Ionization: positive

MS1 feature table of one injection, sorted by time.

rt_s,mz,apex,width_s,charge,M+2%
1051,681.706,3.2e1,5,-,-
1051,513.530,2.9e1,4,-,-
1051,217.106,2.0e1,6,-,-
1051,435.341,1.5e1,4,-,-
1052,649.633,7.3e1,18,-,-
1052,651.657,6.8e1,10,-,-
1052,603.551,6.5e1,8,-,-
1052,615.558,6.1e1,10,-,-
1052,691.671,5.7e1,4,-,-
1052,572.517,5.3e1,4,-,-
1052,700.661,5.0e1,7,-,-
1052,627.550,4.8e1,4,-,-
1052,641.561,4.5e1,6,-,-
1052,509.484,3.5e1,3,-,-
1052,504.441,3.2e1,5,-,-
1052,197.971,1.4e1,4,-,-
1052,656.599,6.7e1,6,-,-
1052,520.475,5.9e1,3,-,-
1052,494.470,5.2e1,18,-,-
1052,559.496,4.6e1,5,-,-
1052,413.264,4.3e1,5,-,-
1052,466.431,3.2e1,7,-,-
1052,655.589,3.2e1,4,-,-
1052,605.903,3.1e1,5,-,-
1052,503.430,1.7e1,5,-,-
1053,631.592,6.5e1,10,-,-
1053,587.523,5.4e1,10,-,-
1053,734.778,5.3e1,5,-,-
1053,705.706,3.6e1,3,-,-
1053,514.530,3.3e1,6,-,-
1053,480.461,3.3e1,5,-,-
1053,598.820,1.7e1,5,-,-
1053,642.588,7.3e1,13,-,-
1053,560.513,7.1e1,17,-,-
1053,628.575,6.8e1,17,-,-
1053,508.482,6.6e1,36,-,-
1053,561.509,4.9e1,4,-,-
1053,741.870,2.8e1,4,-,-
1053,556.464,2.2e1,5,-,-
1054,546.498,7.0e1,2,-,-
